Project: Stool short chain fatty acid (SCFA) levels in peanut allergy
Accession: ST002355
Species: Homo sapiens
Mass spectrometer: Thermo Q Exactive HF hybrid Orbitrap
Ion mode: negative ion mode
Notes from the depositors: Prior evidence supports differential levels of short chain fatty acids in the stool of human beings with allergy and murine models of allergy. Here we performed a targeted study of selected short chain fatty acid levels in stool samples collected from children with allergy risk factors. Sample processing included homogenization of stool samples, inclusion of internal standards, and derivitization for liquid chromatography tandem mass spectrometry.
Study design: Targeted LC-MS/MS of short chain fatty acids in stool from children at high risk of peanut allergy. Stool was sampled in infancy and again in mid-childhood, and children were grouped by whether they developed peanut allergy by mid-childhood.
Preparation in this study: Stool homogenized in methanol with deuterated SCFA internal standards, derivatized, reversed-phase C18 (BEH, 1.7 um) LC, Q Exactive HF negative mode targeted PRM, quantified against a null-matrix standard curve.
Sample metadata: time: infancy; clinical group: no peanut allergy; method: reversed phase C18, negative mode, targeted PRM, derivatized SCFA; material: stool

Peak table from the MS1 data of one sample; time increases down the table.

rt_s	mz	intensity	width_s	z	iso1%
514	321.9427	5.1e3	4	-	-
514	168.9194	4.9e3	5	-	-
514	170.8325	7.2e3	57	-	-
514	259.1188	5.7e3	9	-	-
514	462.8797	5.5e3	5	-	-
514	468.8971	5.0e3	6	-	-
514	271.9213	2.6e4	70	-	-
514	263.8895	5.4e3	55	-	-
514	224.9126	5.3e3	4	-	-
514	228.0957	5.0e3	3	-	-
515	171.8313	7.4e3	2	-	-
515	209.0849	5.7e3	2	-	-
515	231.0873	5.0e3	4	-	-
515	259.9095	5.0e3	2	-	-
516	299.0960	7.3e3	12	-	-
516	225.9154	6.2e3	58	-	-
516	377.8673	5.0e3	27	-	-
516	213.1129	8.1e3	13	-	-
516	187.0606	5.3e3	3	-	-
516	314.9242	5.3e3	15	-	-
516	444.8915	4.9e3	12	-	-
517	297.1168	1.3e4	8	-	-
517	243.9561	5.7e3	50	-	-
517	399.9201	9.7e3	45	-	-
517	171.8312	8.0e3	1	-	-
517	154.9227	7.8e3	60	-	-
517	321.9427	5.7e3	5	-	-
517	282.9538	6.3e3	3	-	-
517	345.9019	5.7e3	30	-	-
517	159.8930	5.0e3	12	-	-
517	185.0425	4.9e3	9	-	-
517	182.8994	1.3e4	62	-	-
517	209.9350	1.1e4	59	-	-
517	377.8441	4.9e3	2	-	-
518	174.9150	1.0e4	6	-	-
518	235.8626	7.5e3	8	-	-
518	271.1553	5.8e3	17	-	-
518	165.0549	5.4e3	22	-	-
518	215.9262	5.0e3	3	-	-
518	273.9235	4.8e3	10	-	-
518	171.8312	7.3e3	10	-	-
518	187.8730	7.2e3	52	-	-
518	222.9109	6.2e3	30	-	-
518	224.8827	5.3e3	10	-	-
518	360.8581	5.0e3	4	-	-
519	179.9020	5.8e3	23	-	-
519	160.8412	4.9e3	4	-	-
519	180.9300	7.3e3	7	-	-
519	166.9259	5.9e3	4	-	-
519	468.8972	4.9e3	3	-	-
519	221.9026	8.5e3	54	-	-
519	237.8975	5.8e3	44	-	-
519	229.1443	5.5e3	16	-	-
520	193.9317	5.4e3	14	-	-
520	282.9365	7.6e3	60	-	-
520	286.9700	6.7e3	58	-	-
520	387.8760	5.7e3	56	-	-
520	359.1709	5.0e3	3	-	-
520	162.8383	4.8e3	21	-	-
520	456.1278	1.6e4	3	-	-
520	242.8745	7.1e3	7	-	-
520	294.8852	6.8e3	32	-	-
520	269.1397	6.2e3	20	-	-
520	402.8991	5.2e3	15	-	-
520	156.9149	5.1e3	4	-	-
521	221.9207	1.5e4	3	-	-
521	420.8416	1.3e4	59	-	-
521	294.1099	9.6e3	3	-	-
521	413.2008	7.5e3	3	-	-
521	223.9181	5.1e3	4	-	-
521	180.8121	5.1e3	4	-	-
521	219.9229	2.5e4	4	-	-
521	483.9970	1.8e4	3	-	-
521	388.1033	1.4e4	3	-	-
521	487.0029	1.1e4	2	-	-
521	471.9789	8.9e3	2	-	-
521	310.1604	8.2e3	2	-	-
521	230.7661	7.7e3	5	-	-
521	453.2863	5.4e3	1	-	-
521	409.0673	2.6e4	3	-	-
521	485.9947	1.2e4	3	-	-
521	469.9813	1.0e4	3	-	-
521	316.8971	6.0e3	17	-	-
521	445.0650	6.0e3	2	-	-
521	411.8551	5.2e3	12	-	-
521	345.8644	4.8e3	5	-	-
521	436.0862	1.6e4	3	-	-
521	380.2374	1.4e4	14	-	-
521	411.0644	8.2e3	3	-	-
521	288.9006	5.0e3	23	-	-
521	255.0333	5.0e3	9	-	-
521	258.1065	4.9e3	10	-	-
522	441.0780	2.3e4	3	1	21
522	485.0053	1.3e4	3	-	-
522	451.1057	1.1e4	3	-	-
522	447.2217	1.0e4	14	-	-
522	347.0727	1.0e4	15	-	-
522	232.7637	9.5e3	5	-	-
522	374.0875	8.8e3	2	-	-
522	247.0742	7.3e3	15	-	-
522	234.7614	6.6e3	5	-	-
522	360.8582	5.8e3	8	-	-
522	269.0564	5.6e3	12	-	-
522	241.8824	1.5e4	60	-	-
522	174.9149	1.0e4	5	-	-
522	241.1323	6.8e3	4	-	-
522	193.9262	6.0e3	42	-	-
522	283.1012	5.4e3	8	-	-
522	180.9229	5.1e3	6	-	-
522	282.9537	4.7e3	4	-	-
522	342.1464	9.2e3	10	-	-
522	390.8747	7.2e3	60	-	-
523	487.2376	1.9e4	3	1	31
523	181.9312	4.9e3	3	-	-
523	267.8870	5.9e3	5	-	-
523	369.8612	5.8e3	27	-	-
523	197.0814	5.0e3	5	-	-
523	224.9127	4.9e3	6	-	-
523	310.8623	4.8e3	23	-	-
523	179.9805	5.4e3	10	-	-
523	168.9195	5.3e3	8	-	-
524	217.8653	2.3e4	61	-	-
524	167.1069	1.3e4	15	-	-
524	413.2010	5.0e3	2	-	-
524	204.9563	5.3e3	8	-	-
524	168.0295	5.2e3	9	-	-
525	198.0928	1.4e4	3	-	-
525	166.9259	5.4e3	8	-	-
525	251.1289	5.4e3	2	-	-
525	171.0192	5.1e3	3	-	-
525	409.1307	5.2e3	10	-	-
525	311.0962	5.0e3	7	-	-
525	184.8951	4.9e3	2	-	-
526	365.8893	7.1e3	15	-	-
526	341.1607	5.4e3	5	-	-
527	355.1952	7.6e3	28	-	-
527	295.8819	5.6e3	11	-	-
527	356.1623	5.0e3	12	-	-
527	167.8359	2.0e4	57	-	-
527	430.9286	5.7e3	50	-	-
527	280.0886	4.9e3	5	-	-
527	373.1506	8.8e3	6	-	-
527	171.8312	6.8e3	4	-	-
527	156.0658	4.8e3	13	-	-
528	280.0940	2.6e4	4	-	-
528	425.1622	1.0e4	6	-	-
528	356.1115	7.7e3	2	-	-
528	325.1118	6.2e3	18	-	-
528	169.0499	5.0e3	12	-	-
528	365.1406	2.4e4	59	-	-
528	174.9141	1.2e4	15	-	-
529	267.8870	5.5e3	5	-	-
529	229.1444	5.0e3	6	-	-
529	252.8834	4.9e3	3	-	-
530	343.8938	4.9e3	5	-	-
530	286.9123	4.8e3	4	-	-
530	299.1491	1.3e4	59	-	-
530	322.8934	4.8e3	2	-	-
530	180.9306	4.8e3	1	-	-
530	366.1441	5.1e3	18	-	-
530	168.8355	5.1e3	6	-	-
530	366.8751	4.9e3	36	-	-
530	363.1461	4.8e3	1	-	-
530	359.1709	5.4e3	8	-	-
531	394.8875	1.1e4	2	-	-
531	341.1644	8.4e3	2	-	-
531	492.7864	7.1e3	3	-	-
531	275.9062	7.1e3	59	-	-
531	496.7815	5.6e3	2	-	-
531	233.9664	8.2e3	3	-	-
531	441.1625	7.7e3	2	-	-
531	396.8849	6.9e3	2	-	-
531	274.8858	5.2e3	4	-	-
531	385.9393	4.9e3	10	-	-
531	153.9324	4.8e3	13	-	-
532	181.9733	2.2e4	8	-	-
532	361.7764	2.0e4	4	-	-
532	363.7741	2.0e4	4	-	-
532	365.7715	1.2e4	4	-	-
532	494.7839	8.8e3	3	-	-
532	160.8919	4.8e3	12	-	-
532	250.9647	8.5e3	59	-	-
532	271.1554	6.0e3	7	-	-
532	160.8412	4.9e3	19	-	-
532	351.9012	4.8e3	17	-	-
532	257.1396	1.5e4	7	-	-
532	353.1432	1.2e4	6	-	-
532	284.9248	7.0e3	59	-	-
532	190.9040	5.7e3	12	-	-
532	345.1709	5.5e3	3	-	-
532	491.0730	5.4e3	2	-	-
532	171.8312	5.3e3	4	-	-
533	416.2296	6.2e3	2	-	-
533	456.2259	5.6e3	6	-	-
533	444.8915	5.4e3	15	-	-
533	187.0606	4.8e3	11	-	-
533	168.9195	4.7e3	3	-	-
533	277.9066	5.5e3	3	-	-
534	190.0140	6.7e3	5	-	-
534	425.1258	8.2e3	17	-	-
